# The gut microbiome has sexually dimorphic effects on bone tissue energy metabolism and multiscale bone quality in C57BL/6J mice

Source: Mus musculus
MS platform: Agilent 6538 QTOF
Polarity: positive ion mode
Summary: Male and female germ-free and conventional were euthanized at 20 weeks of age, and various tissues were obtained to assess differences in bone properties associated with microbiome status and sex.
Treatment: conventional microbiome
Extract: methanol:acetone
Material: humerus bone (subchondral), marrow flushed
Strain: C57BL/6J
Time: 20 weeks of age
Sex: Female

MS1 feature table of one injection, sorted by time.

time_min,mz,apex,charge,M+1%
5.54,124.691,1.4e3,-,-
5.56,385.267,2.4e3,-,-
5.59,528.302,3.3e3,-,-
5.59,488.306,3.3e3,-,-
5.59,570.247,3.1e3,-,-
5.59,916.558,2.6e3,-,-
5.59,142.945,2.2e3,-,-
5.61,124.210,5.7e3,-,-
5.61,524.265,5.0e3,-,-
5.61,469.772,4.9e3,-,-
5.61,483.790,3.9e3,-,-
5.61,482.253,3.0e3,-,-
5.61,361.269,2.3e3,-,-
5.61,124.559,2.1e3,-,-
5.63,124.470,2.8e3,-,-
5.63,198.125,2.7e3,-,-
5.63,102.053,1.9e3,-,-
5.65,177.019,3.9e3,-,-
5.65,198.855,3.1e3,-,-
5.68,124.342,4.0e3,-,-
5.68,132.075,3.0e3,-,-
5.68,124.652,1.6e3,-,-
5.70,478.282,4.1e3,-,-
5.70,305.154,3.2e3,-,-
5.72,124.551,2.1e3,-,-
5.74,931.516,2.4e3,-,-
5.74,498.247,2.0e3,-,-
5.77,476.269,4.9e3,-,-
5.79,305.148,2.3e3,-,-
5.79,124.505,2.2e3,-,-
5.81,627.526,4.0e3,1,55
5.81,450.141,3.2e3,-,-
5.84,965.538,3.2e3,-,-
5.84,124.408,2.8e3,-,-
5.84,551.060,2.7e3,-,-
5.84,141.933,2.6e3,-,-
5.84,393.081,2.6e3,-,-
5.84,124.454,2.5e3,-,-
5.84,123.939,2.1e3,-,-
5.86,587.112,2.5e3,-,-
5.88,553.079,3.8e3,-,-
5.88,395.097,2.3e3,-,-
5.90,878.558,4.8e3,1,48
5.90,440.308,2.8e3,-,-
5.90,120.078,2.1e3,-,-
5.95,548.101,2.5e3,-,-
5.97,612.046,2.4e3,-,-
6.02,886.500,4.1e3,-,-
6.02,818.591,3.7e3,-,-
6.02,888.503,2.9e3,-,-
6.02,914.524,2.3e3,-,-
6.04,795.601,4.4e3,-,-
6.06,527.815,4.3e3,-,-
6.06,862.497,3.2e3,-,-
6.08,790.557,4.5e3,-,-
6.08,175.118,1.8e3,-,-
6.11,778.526,3.7e3,-,-
6.13,254.821,2.6e3,-,-
6.13,840.506,2.6e3,-,-
6.13,407.744,2.5e3,-,-
6.15,766.560,4.3e3,-,-
6.15,101.114,2.3e3,-,-
6.18,730.529,3.5e3,-,-
6.20,137.922,3.2e3,-,-
6.20,216.918,2.7e3,-,-
6.22,151.126,1.9e3,-,-
6.24,122.903,4.4e3,-,-
6.27,174.143,3.4e3,-,-
6.27,220.064,2.9e3,-,-
6.27,258.817,1.6e3,-,-
6.27,245.095,1.5e3,-,-
6.29,549.828,2.9e3,-,-
6.29,124.237,2.9e3,-,-
6.29,527.304,2.4e3,-,-
6.29,113.068,2.0e3,-,-
6.29,548.288,1.7e3,-,-
6.31,305.154,2.4e3,-,-
6.31,124.404,1.7e3,-,-
6.31,124.516,1.1e3,-,-
6.33,141.933,3.3e3,-,-
6.33,114.088,2.2e3,-,-
6.33,102.088,1.4e3,-,-
6.36,453.157,4.0e3,-,-
6.36,130.155,3.0e3,-,-
6.38,453.164,3.9e3,-,-
6.38,142.945,3.4e3,-,-
6.38,104.954,3.0e3,-,-
6.38,123.939,1.9e3,-,-
6.40,526.306,3.6e3,-,-
6.40,226.152,3.0e3,-,-
6.40,124.427,1.8e3,-,-
6.45,139.117,3.6e3,-,-
6.47,124.202,2.6e3,-,-
6.47,124.901,2.1e3,-,-
6.47,124.334,2.0e3,-,-
6.47,124.501,1.2e3,-,-
6.49,215.119,2.1e3,-,-
6.52,568.289,3.6e3,-,-
6.52,1259.931,1.9e3,-,-
6.52,124.408,1.6e3,-,-
